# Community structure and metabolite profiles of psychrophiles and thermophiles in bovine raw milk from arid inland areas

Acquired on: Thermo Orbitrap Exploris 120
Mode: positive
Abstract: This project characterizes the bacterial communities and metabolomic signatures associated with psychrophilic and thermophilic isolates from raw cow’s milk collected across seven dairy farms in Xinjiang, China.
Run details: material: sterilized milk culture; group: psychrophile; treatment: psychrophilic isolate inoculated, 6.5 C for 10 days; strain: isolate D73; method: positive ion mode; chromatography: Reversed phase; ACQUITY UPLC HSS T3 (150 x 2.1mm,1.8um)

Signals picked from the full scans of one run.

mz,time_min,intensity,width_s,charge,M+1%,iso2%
162.9678,6.12,4.7e4,3,-,-,-
353.2693,6.12,4.4e4,2,-,-,-
850.5451,6.13,5.5e4,18,-,-,-
328.3218,6.13,4.9e4,2,-,-,-
949.5704,6.13,4.5e4,3,-,-,-
402.3947,6.13,1.3e5,2,-,-,-
700.6461,6.13,6.0e4,3,-,-,-
248.1705,6.13,4.5e4,3,-,-,-
277.1799,6.14,1.1e5,4,-,-,-
316.2251,6.14,9.5e4,3,-,-,-
294.2431,6.14,7.5e4,3,-,-,-
521.1384,6.14,6.6e4,11,-,-,-
912.5612,6.14,5.9e4,11,-,-,-
741.5520,6.14,5.6e4,6,-,-,-
584.4740,6.14,4.6e4,4,-,-,-
235.1331,6.14,4.3e4,1,-,-,-
199.1695,6.14,1.8e5,3,-,-,-
445.3412,6.14,1.5e5,3,-,-,-
324.2515,6.14,1.4e5,3,-,-,-
533.3601,6.14,8.8e4,22,-,-,-
423.3597,6.14,8.8e4,3,-,-,-
280.0972,6.14,6.4e4,11,-,-,-
496.4213,6.14,5.8e4,5,-,-,-
372.3478,6.14,5.1e4,5,-,-,-
523.4735,6.14,4.6e4,3,-,-,-
312.3630,6.15,2.1e5,3,1,26,-
331.1807,6.15,1.1e5,2,-,-,-
323.2203,6.15,1.0e5,3,-,-,-
325.2168,6.15,7.9e4,1,-,-,-
223.1696,6.15,6.5e4,5,-,-,-
270.2432,6.15,6.4e4,7,-,-,-
509.2363,6.15,6.4e4,3,-,-,-
407.3327,6.15,5.5e4,6,-,-,-
307.1895,6.15,5.5e4,3,-,-,-
424.3636,6.15,5.4e4,4,-,-,-
649.4811,6.15,4.7e4,5,-,-,-
487.2983,6.15,1.3e5,29,-,-,-
178.9910,6.15,9.6e4,94,-,-,-
283.2272,6.15,8.2e4,6,-,-,-
401.3458,6.15,5.6e4,3,-,-,-
175.1484,6.15,4.4e4,3,-,-,-
453.3361,6.16,5.7e4,4,-,-,-
327.2532,6.16,5.6e4,1,-,-,-
411.3627,6.16,4.5e4,11,-,-,-
709.3998,6.16,4.5e4,9,-,-,-
298.3111,6.16,8.5e4,10,-,-,-
507.2971,6.16,6.9e4,3,-,-,-
320.2568,6.16,6.7e4,1,-,-,-
351.3456,6.16,6.7e4,2,-,-,-
367.2465,6.16,5.2e4,4,-,-,-
113.0347,6.16,5.2e4,5,-,-,-
689.1597,6.16,5.1e4,6,-,-,-
679.2542,6.16,3.3e5,2,1,43,-
201.1641,6.16,8.5e4,4,-,-,-
112.5198,6.16,8.5e4,4,-,-,-
918.5832,6.16,7.0e4,10,-,-,-
231.1245,6.16,5.9e4,13,-,-,-
263.2372,6.16,5.9e4,3,-,-,-
715.2900,6.16,5.3e4,2,-,-,-
199.9881,6.16,5.1e4,2,-,-,-
445.3684,6.16,5.0e4,8,-,-,-
331.3039,6.16,4.3e4,2,-,-,-
368.3529,6.17,2.0e5,3,-,-,-
883.5456,6.17,1.4e5,2,1,65,-
390.3736,6.17,1.3e5,3,-,-,-
225.0609,6.17,9.4e4,2,-,-,-
938.7824,6.17,6.4e4,8,-,-,-
714.2345,6.17,6.0e4,12,-,-,-
770.5681,6.17,5.8e4,3,-,-,-
416.3616,6.17,5.5e4,3,-,-,-
274.0925,6.17,5.4e4,18,-,-,-
597.3949,6.17,4.6e4,5,-,-,-
789.6742,6.17,4.5e4,3,-,-,-
326.3787,6.17,3.0e5,3,1,23,-
299.0624,6.17,1.2e5,2,-,-,-
281.2480,6.17,7.6e4,18,-,-,-
564.7211,6.17,6.6e4,5,-,-,-
350.3422,6.18,2.4e5,3,-,-,-
224.0633,6.18,9.6e4,2,-,-,-
311.2221,6.18,6.8e4,8,-,-,-
878.7009,6.18,6.6e4,16,-,-,-
391.3768,6.18,5.1e4,1,-,-,-
909.4933,6.18,4.7e4,3,-,-,-
391.2464,6.18,4.4e4,2,-,-,-
671.2257,6.19,1.9e5,2,1,35,-
271.1332,6.19,1.6e5,3,-,-,-
186.1855,6.19,7.0e4,3,-,-,-
468.3900,6.19,6.8e4,5,-,-,-
304.3005,6.19,6.0e4,7,-,-,-
476.3483,6.19,5.9e4,4,-,-,-
390.2984,6.19,5.9e4,5,-,-,-
356.2797,6.19,4.5e4,2,-,-,-
205.0862,6.19,4.4e5,3,1,14,-
649.2441,6.19,3.7e5,2,1,48,-
357.2798,6.19,9.6e4,3,-,-,-
202.1804,6.19,5.4e4,4,-,-,-
386.3269,6.20,3.5e5,3,1,31,-
677.5011,6.20,1.1e5,6,-,-,-
600.4699,6.20,7.0e4,2,-,-,-
603.5336,6.20,6.5e4,5,-,-,-
